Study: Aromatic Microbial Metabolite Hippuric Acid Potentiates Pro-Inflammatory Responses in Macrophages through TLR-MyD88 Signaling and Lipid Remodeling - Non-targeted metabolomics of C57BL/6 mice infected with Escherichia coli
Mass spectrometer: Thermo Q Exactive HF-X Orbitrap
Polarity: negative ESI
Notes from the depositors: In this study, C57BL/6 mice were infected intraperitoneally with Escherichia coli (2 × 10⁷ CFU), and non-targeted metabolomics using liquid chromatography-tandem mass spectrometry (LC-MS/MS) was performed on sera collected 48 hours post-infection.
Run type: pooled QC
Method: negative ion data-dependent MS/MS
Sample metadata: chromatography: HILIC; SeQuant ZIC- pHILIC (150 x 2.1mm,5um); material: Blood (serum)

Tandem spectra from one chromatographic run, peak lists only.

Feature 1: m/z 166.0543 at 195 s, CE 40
# main peaks [> 10 %]
68.996 79.957 80.957 149.010
# other peaks [≤ 10 %]
80.965 106.981 107.984 125.011 150.990 151.007

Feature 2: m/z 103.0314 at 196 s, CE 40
# main peaks [> 10 %]
59.014
# other peaks [≤ 10 %]
57.035 73.973

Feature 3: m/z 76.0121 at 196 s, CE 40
# main peaks [> 10 %]
51.550 60.967 61.295 62.787 76.012

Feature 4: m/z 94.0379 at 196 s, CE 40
# main peaks [> 10 %]
76.970 94.038
# other peaks [≤ 10 %]
66.035 66.043

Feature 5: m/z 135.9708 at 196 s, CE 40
# main peaks [> 10 %]
109.942 135.971
# other peaks [≤ 10 %]
80.966

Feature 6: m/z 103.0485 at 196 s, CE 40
# main peaks [> 10 %]
59.014
# other peaks [≤ 10 %]
51.387 74.328 98.978

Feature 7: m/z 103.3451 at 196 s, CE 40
# main peaks [> 10 %]
59.014
# other peaks [≤ 10 %]
52.636 57.968 89.469

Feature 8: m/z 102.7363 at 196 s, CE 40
# main peaks [> 10 %]
59.014
# other peaks [≤ 10 %]
57.035 82.889

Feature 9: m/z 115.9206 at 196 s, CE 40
# main peaks [> 10 %]
99.926 115.921
# other peaks [≤ 10 %]
83.035

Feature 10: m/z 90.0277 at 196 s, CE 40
# main peaks [> 10 %]
53.506 53.556 54.465 56.957 67.797 75.702 84.270 90.028

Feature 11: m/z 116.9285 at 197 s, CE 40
# main peaks [> 10 %]
100.926

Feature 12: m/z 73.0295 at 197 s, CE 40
# main peaks [> 10 %]
73.029
# other peaks [≤ 10 %]
58.509

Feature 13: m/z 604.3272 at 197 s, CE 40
# main peaks [> 10 %]
51.639 67.691 79.866 100.845 129.682 133.001 228.284 304.262 334.480

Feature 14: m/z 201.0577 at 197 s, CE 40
# main peaks [> 10 %]
115.021 201.058
# other peaks [≤ 10 %]
87.045 99.925 116.928

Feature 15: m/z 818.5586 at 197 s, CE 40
# main peaks [> 10 %]
59.985 78.959 125.001 146.943 255.233 279.234 304.282 697.469 774.299

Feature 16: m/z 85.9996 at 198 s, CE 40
# main peaks [> 10 %]
86.000
# other peaks [≤ 10 %]
50.797 51.525 51.892

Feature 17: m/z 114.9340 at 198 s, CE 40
# main peaks [> 10 %]
97.931 114.934
# other peaks [≤ 10 %]
71.014

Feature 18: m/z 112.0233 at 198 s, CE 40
# main peaks [> 10 %]
68.996 93.860 112.024

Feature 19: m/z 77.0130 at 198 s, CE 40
# main peaks [> 10 %]
59.967 59.985 77.013

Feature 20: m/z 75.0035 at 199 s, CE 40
# main peaks [> 10 %]
50.121 51.650 52.264 54.087 59.251 59.967 73.432

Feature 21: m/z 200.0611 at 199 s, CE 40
# main peaks [> 10 %]
114.024 200.061
# other peaks [≤ 10 %]
55.945 69.911 74.025 95.031 99.926 115.021

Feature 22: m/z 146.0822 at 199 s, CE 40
# main peaks [> 10 %]
54.819 56.763 87.511 108.090 137.269

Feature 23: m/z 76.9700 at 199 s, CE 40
# main peaks [> 10 %]
76.970
# other peaks [≤ 10 %]
50.907 59.967 59.985

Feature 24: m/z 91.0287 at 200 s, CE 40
# main peaks [> 10 %]
74.991
# other peaks [≤ 10 %]
59.967 75.962 91.029

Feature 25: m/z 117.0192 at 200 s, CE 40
# main peaks [> 10 %]
99.926
# other peaks [≤ 10 %]
94.025

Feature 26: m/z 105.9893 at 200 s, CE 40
# main peaks [> 10 %]
50.053 59.996 66.030 78.959

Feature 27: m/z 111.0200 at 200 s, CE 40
# main peaks [> 10 %]
111.020
# other peaks [≤ 10 %]
66.240 88.355

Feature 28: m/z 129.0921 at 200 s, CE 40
# main peaks [> 10 %]
56.202 58.304 60.578 68.413 70.717 85.029 92.925 129.092

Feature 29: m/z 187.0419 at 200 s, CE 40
# main peaks [> 10 %]
107.050 115.021 187.042
# other peaks [≤ 10 %]
71.014 79.957 80.965 125.097 143.071

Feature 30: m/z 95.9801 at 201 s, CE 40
# main peaks [> 10 %]
77.970 95.981
# other peaks [≤ 10 %]
69.010 79.957
